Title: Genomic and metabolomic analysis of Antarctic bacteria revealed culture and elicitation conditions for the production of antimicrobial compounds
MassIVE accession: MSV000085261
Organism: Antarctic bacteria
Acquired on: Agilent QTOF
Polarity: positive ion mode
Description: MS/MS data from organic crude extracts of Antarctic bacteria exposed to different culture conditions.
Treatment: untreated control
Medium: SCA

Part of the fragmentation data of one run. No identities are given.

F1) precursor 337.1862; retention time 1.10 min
54.031[11] 56.046[22] 67.052[25] 69.030[100] 71.067[14] 81.031[9] 82.064[7] 83.044[12] 83.059[12] 84.078[13] 86.057[12] 95.044[28] 96.040[14] 98.054[14] 99.052[14] 104.049[10] 109.032[9] 110.056[9] 111.085[19] 112.071[25] 113.070[14] 123.088[7] 130.085[8] 138.096[10] 139.083[12] 155.078[15] 179.112[12] 181.091[7]

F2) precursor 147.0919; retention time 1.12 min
50.010[1] 69.038[1] 77.034[1] 96.050[1] 103.052[1] 104.046[1] 106.062[1] 108.035[1] 118.060[1] 120.076[5] 123.065[1] 131.056[5] 132.064[12] 133.067[2] 145.072[2] 147.088[100]

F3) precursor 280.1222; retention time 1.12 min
67.053[6] 68.032[7] 69.028[7] 79.028[5] 81.042[10] 92.043[16] 94.035[8] 96.055[5] 107.046[5] 122.054[12] 123.061[20] 134.043[6] 135.052[8] 136.055[5] 140.024[7] 148.055[50] 149.062[11] 150.072[12] 156.047[6] 158.069[5] 163.079[18] 173.075[6] 179.032[6] 180.034[7] 181.037[46] 196.061[100] 197.066[15] 219.064[5]

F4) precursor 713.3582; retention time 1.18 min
155.036[1] 155.095[1] 262.115[1] 264.142[2] 288.138[1] 298.157[2] 306.148[2] 330.154[1] 331.170[2] 333.859[2] 349.183[14] 359.170[22] 360.167[4] 377.179[6] 388.156[2] 404.188[2] 405.170[1] 405.190[4] 412.187[2] 430.203[2] 433.172[2] 600.319[1] 615.310[2] 667.375[2] 695.362[3] 695.519[3] 696.341[1] 713.360[100]

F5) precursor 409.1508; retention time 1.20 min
246.119[1] 264.129[1] 305.140[1] 308.115[1] 332.154[1] 333.150[1] 349.164[1] 350.166[21] 351.170[3] 392.140[1] 393.102[1] 409.150[100]

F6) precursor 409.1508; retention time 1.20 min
86.095[11] 111.089[15] 129.066[9] 153.066[5] 184.131[18] 287.130[13] 308.115[23] 320.196[9] 332.160[27] 348.108[4] 350.164[100] 350.706[8] 351.181[12] 373.115[8] 374.974[6] 391.128[14] 409.156[24]

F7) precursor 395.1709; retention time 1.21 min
73.028[2] 91.048[3] 140.100[4] 168.140[2] 182.045[6] 190.117[2] 266.104[58] 267.110[4] 294.131[2] 336.186[53] 337.193[6] 339.197[3] 395.169[100]

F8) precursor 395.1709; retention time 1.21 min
55.016[10] 59.046[11] 97.027[7] 98.089[9] 148.044[7] 159.065[5] 165.019[9] 167.021[7] 176.096[4] 181.033[5] 182.048[100] 183.037[8] 194.050[5] 200.089[5] 203.138[8] 219.086[6] 231.072[15] 239.096[12] 247.015[6] 247.085[9] 254.979[7] 264.107[17] 266.106[9] 291.162[4] 336.185[59] 337.023[4] 337.184[16] 391.123[6]

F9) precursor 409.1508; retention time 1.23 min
332.155[1] 346.141[2] 349.168[2] 350.169[20] 351.177[4] 352.179[2] 366.128[1] 383.276[1] 409.151[100]

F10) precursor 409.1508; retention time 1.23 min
98.883[5] 116.024[16] 129.064[43] 138.990[26] 193.095[31] 203.795[14] 208.037[8] 245.080[45] 261.212[14] 287.133[23] 305.147[48] 320.183[20] 332.162[39] 333.152[16] 350.164[100] 351.162[51] 351.219[12] 351.258[4] 352.166[8]

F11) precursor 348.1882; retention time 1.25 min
69.068[1] 148.061[2] 192.105[2] 204.124[30] 205.124[6] 239.081[3] 306.174[2] 309.147[2] 333.184[1] 348.189[100]

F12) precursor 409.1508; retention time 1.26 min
189.094[5] 215.064[3] 274.084[5] 280.095[2] 305.146[9] 350.163[15] 351.167[15] 352.172[4] 361.178[6] 377.175[2] 409.150[100]

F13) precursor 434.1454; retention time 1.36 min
164.087[2] 207.142[3] 285.127[1] 286.163[1] 288.086[14] 289.101[2] 290.084[3] 303.141[1] 341.248[2] 350.080[2] 360.205[1] 391.147[1] 402.218[2] 408.213[2] 419.194[1] 434.144[100]

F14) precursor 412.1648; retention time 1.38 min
182.052[3] 266.104[100] 267.107[19] 268.099[9] 412.163[84]

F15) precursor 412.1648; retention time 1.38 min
85.026[4] 182.047[20] 183.051[7] 266.106[100] 267.111[15] 396.224[9] 412.160[10]

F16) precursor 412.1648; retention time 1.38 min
55.016[10] 57.071[4] 80.051[4] 97.028[9] 132.079[6] 134.066[4] 135.039[4] 136.074[9] 141.015[3] 165.022[8] 176.088[3] 182.048[100] 183.046[11] 184.040[4] 189.046[3] 194.047[6] 196.041[3] 201.113[7] 205.056[4] 212.091[3] 221.083[7] 231.065[5] 248.094[7] 250.096[5] 266.109[12] 267.113[3] 328.199[4] 368.223[4]

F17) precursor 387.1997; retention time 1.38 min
69.031[62] 70.063[40] 81.066[22] 91.052[81] 93.066[53] 97.084[36] 98.094[100] 106.026[22] 107.078[18] 151.092[43] 166.117[26] 170.106[43] 174.077[39] 176.057[67] 210.061[23] 298.160[19] 332.161[13]

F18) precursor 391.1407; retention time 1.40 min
290.100[1] 314.157[1] 332.156[20] 333.162[5] 391.140[100]

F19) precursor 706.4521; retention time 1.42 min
67.055[1] 706.453[100]

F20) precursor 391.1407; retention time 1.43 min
99.048[1] 133.094[1] 138.048[1] 190.066[1] 257.134[1] 279.078[1] 290.120[1] 314.163[1] 332.160[19] 333.159[7] 334.156[4] 373.120[2] 391.140[100]

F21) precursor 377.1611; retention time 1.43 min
276.125[5] 318.177[100] 319.179[23] 320.184[5] 321.182[3] 377.160[100]

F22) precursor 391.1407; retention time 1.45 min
163.927[1] 207.202[1] 247.099[1] 290.114[2] 312.133[1] 315.138[2] 315.157[2] 332.156[33] 333.160[6] 334.165[1] 346.118[2] 373.123[2] 373.144[1] 391.141[100]

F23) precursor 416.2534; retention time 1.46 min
55.052[82] 69.074[65] 84.043[59] 94.061[48] 95.046[49] 105.049[66] 108.079[99] 124.073[62] 126.052[100] 135.092[53] 145.072[61] 152.040[45] 155.163[49] 172.096[56] 177.060[72] 189.062[49] 192.087[93] 219.179[58] 317.238[45] 338.224[73] 366.213[85] 368.238[60] 369.230[69] 380.239[85] 382.230[93] 384.228[88] 398.241[64] 401.245[46]

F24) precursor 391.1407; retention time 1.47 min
238.114[3] 327.684[7] 332.154[33] 333.167[6] 334.163[4] 335.174[4] 350.157[2] 361.140[2] 391.137[100]

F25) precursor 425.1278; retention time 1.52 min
136.046[3] 324.094[2] 366.139[12] 367.154[4] 409.502[1] 422.499[1] 425.126[100]

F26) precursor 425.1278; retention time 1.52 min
73.029[49] 98.094[45] 115.838[15] 133.102[71] 136.114[72] 149.066[81] 151.086[100] 151.135[49] 161.031[80] 174.062[58] 174.975[34] 181.074[26] 195.108[34] 196.128[4] 216.143[35] 229.157[35] 237.150[34] 307.161[100] 308.155[53] 311.182[28] 311.212[32] 354.226[35] 366.137[17] 367.131[23] 379.246[33] 392.305[21]

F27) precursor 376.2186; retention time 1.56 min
86.059[1] 114.086[2] 239.019[2] 247.125[1] 304.174[3] 310.843[2] 318.188[1] 332.963[3] 358.109[1] 358.194[2] 359.131[2] 359.222[4] 361.237[2] 376.218[100]

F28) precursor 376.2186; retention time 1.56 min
62.978[4] 97.099[2] 137.129[4] 145.097[2] 160.084[2] 165.171[3] 171.113[1] 180.100[2] 181.104[1] 184.136[3] 193.974[1] 198.133[2] 203.119[4] 241.986[4] 247.122[2] 257.120[2] 295.171[6] 318.133[1] 318.171[1] 321.177[5] 349.203[2] 358.215[1] 359.215[1] 361.019[3] 361.125[1] 361.164[2] 362.216[2] 376.217[100]

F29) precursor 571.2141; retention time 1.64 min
163.831[1] 166.837[1] 377.169[1] 409.155[2] 409.182[1] 411.184[1] 423.229[1] 571.211[100]

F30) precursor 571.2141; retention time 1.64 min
115.096[4] 179.116[3] 203.044[3] 209.098[3] 289.108[6] 397.020[3] 409.155[75] 410.164[16] 411.164[4] 451.137[4] 567.921[3] 571.209[100]

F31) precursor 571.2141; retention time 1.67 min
75.044[4] 140.068[6] 171.114[14] 292.179[2] 345.193[3] 347.181[3] 436.198[4] 441.130[3] 466.205[5] 475.342[4] 516.112[6] 535.252[3] 571.215[100]

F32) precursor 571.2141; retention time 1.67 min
59.047[43] 121.025[19] 140.067[6] 144.082[28] 149.017[15] 163.082[10] 185.031[9] 191.143[4] 209.194[15] 215.131[12] 226.769[5] 254.089[12] 299.178[4] 336.143[8] 359.157[9] 361.181[15] 364.213[5] 407.131[6] 409.158[31] 409.663[5] 410.147[6] 410.475[3] 451.152[9] 452.171[4] 516.263[6] 571.209[100]

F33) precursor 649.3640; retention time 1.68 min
80.947[7] 135.063[4] 136.074[9] 148.061[6] 195.070[5] 207.105[7] 208.098[5] 229.163[5] 244.105[4] 245.122[8] 250.106[5] 252.089[5] 263.122[6] 303.098[4] 305.163[8] 308.157[4] 318.183[5] 332.154[9] 333.151[5] 348.143[5] 359.176[6] 359.198[9] 365.177[4] 407.134[7] 412.210[9] 631.353[5] 646.272[5] 649.362[100]

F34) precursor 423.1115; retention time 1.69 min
59.046[2] 117.088[1] 387.188[1] 404.025[1] 405.224[1] 409.291[1] 423.109[100]

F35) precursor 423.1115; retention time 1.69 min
59.051[9] 75.043[1] 115.075[1] 132.104[2] 138.134[1] 156.075[2] 180.023[2] 195.118[4] 215.120[1] 253.169[1] 254.101[1] 297.951[1] 303.153[2] 305.141[3] 324.990[1] 364.128[18] 365.131[7] 365.184[1] 367.792[2] 405.088[1] 406.220[3] 407.153[1] 407.259[1] 423.111[100]

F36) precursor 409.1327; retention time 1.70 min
89.056[20] 108.957[16] 121.079[32] 133.062[34] 133.090[18] 176.083[14] 177.111[13] 192.104[27] 226.133[13] 244.104[16] 249.160[13] 260.068[19] 266.102[18] 291.165[35] 292.167[14] 309.112[13] 322.203[15] 336.199[21] 350.145[43] 350.236[16] 351.144[38] 382.241[14] 382.264[13] 383.243[31] 392.218[27] 394.209[24] 394.705[13] 409.137[100]

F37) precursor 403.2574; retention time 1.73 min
80.048[5] 167.090[7] 311.173[2] 332.193[2] 332.685[1] 343.211[2] 353.225[3] 386.247[1] 388.228[1] 403.258[100]

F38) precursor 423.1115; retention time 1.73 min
117.052[7] 117.092[3] 121.099[5] 151.146[2] 200.106[1] 206.143[3] 221.129[1] 239.145[5] 267.174[5] 326.190[3] 331.018[1] 364.115[7] 365.126[7] 367.137[3] 379.075[3] 406.186[3] 408.221[5] 408.439[1] 409.168[3] 420.236[2] 423.108[100]

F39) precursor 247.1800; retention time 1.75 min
68.029[27] 80.026[37] 84.060[12] 95.036[100] 97.050[24] 107.061[21] 108.070[42] 109.050[37] 109.078[14] 121.070[19] 124.051[29] 137.068[28] 149.080[14] 150.067[24] 151.084[25] 151.096[26] 163.101[62] 168.048[14] 172.089[55] 175.096[18] 181.039[13] 183.972[14] 203.964[19] 203.986[21] 220.156[34] 229.146[33] 230.120[19] 231.137[18]

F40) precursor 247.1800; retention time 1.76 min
57.048[33] 66.013[45] 67.017[53] 67.036[86] 68.027[79] 69.048[45] 78.009[30] 79.033[100] 80.026[41] 83.037[30] 91.030[28] 94.040[40] 95.034[55] 105.043[24] 107.050[31] 116.036[14] 120.064[28] 132.053[45] 133.021[19] 133.057[29] 154.036[23] 162.050[34] 162.097[35] 173.074[25] 177.050[25] 193.048[14] 195.042[28] 219.061[16]

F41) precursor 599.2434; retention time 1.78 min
140.063[4] 158.091[4] 174.052[4] 174.148[6] 227.159[7] 289.088[3] 327.232[3] 363.956[3] 452.259[3] 465.197[3] 554.950[6] 574.007[2] 581.360[2] 585.546[3] 589.855[1] 599.246[100]

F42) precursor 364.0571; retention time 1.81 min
79.052[41] 89.971[11] 97.101[23] 117.092[12] 121.098[26] 134.054[28] 135.116[19] 137.130[29] 139.076[21] 147.115[24] 191.106[27] 193.950[14] 210.186[11] 216.979[15] 229.171[17] 251.102[13] 279.148[38] 319.189[12] 320.140[17] 321.151[33] 323.201[22] 325.167[20] 337.043[82] 338.049[38] 339.046[100] 349.187[15] 349.207[13] 356.207[16]

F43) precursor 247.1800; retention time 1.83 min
67.032[44] 68.028[97] 69.010[9] 69.047[43] 78.011[22] 79.032[14] 91.031[27] 95.041[68] 96.020[29] 97.054[16] 102.007[37] 103.032[24] 105.046[11] 110.083[25] 117.031[28] 131.044[65] 147.052[12] 149.043[11] 150.024[8] 151.026[44] 155.051[11] 157.065[12] 184.994[26] 185.157[7] 185.998[100] 186.998[16] 187.992[24] 220.076[7]

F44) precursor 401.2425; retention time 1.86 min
147.086[1] 167.931[8] 190.128[3] 198.036[3] 208.167[3] 247.085[5] 278.177[6] 310.177[6] 311.147[3] 338.217[4] 341.215[1] 383.222[20] 384.245[4] 401.242[100]

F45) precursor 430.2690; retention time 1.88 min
105.063[74] 158.950[65] 387.165[11] 388.446[34] 401.190[62] 402.202[76] 404.164[100] 412.202[62] 412.245[69] 428.226[44]

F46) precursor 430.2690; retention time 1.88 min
121.054[82] 188.106[37] 191.108[100] 220.166[29] 255.126[11] 296.085[30] 297.182[51] 315.215[8] 338.251[54] 341.217[9] 341.834[7] 358.239[21] 359.339[28] 373.229[23] 383.229[32] 385.229[14] 393.107[63] 401.204[28] 412.251[41] 415.256[33]

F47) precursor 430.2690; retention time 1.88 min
79.051[16] 105.061[55] 121.053[26] 170.054[21] 174.104[14] 184.080[18] 193.044[26] 198.063[24] 211.143[19] 212.069[12] 258.201[17] 285.099[27] 294.190[15] 295.201[13] 297.230[12] 298.203[20] 312.233[14] 314.253[21] 323.197[13] 331.172[23] 356.260[29] 358.246[100] 359.246[33] 368.262[14] 371.215[27] 385.236[15] 402.271[15] 413.262[13]

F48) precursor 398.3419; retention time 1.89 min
70.056[4] 72.074[3] 83.076[3] 93.058[5] 95.075[6] 98.087[100] 99.091[7] 126.119[4] 158.094[3] 216.166[3] 223.073[3] 381.318[5]

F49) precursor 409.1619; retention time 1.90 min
243.121[51] 245.876[20] 289.089[100] 290.087[68] 395.227[59]

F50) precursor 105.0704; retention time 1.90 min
76.928[5] 77.030[100] 79.046[18] 91.045[7] 103.043[6]

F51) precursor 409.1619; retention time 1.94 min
79.004[41] 94.995[48] 98.086[60] 145.076[40] 147.065[25] 171.065[69] 186.097[25] 226.247[20] 234.122[18] 259.074[37] 289.094[100] 290.089[65] 320.145[27] 323.192[13] 334.207[42] 348.199[39]
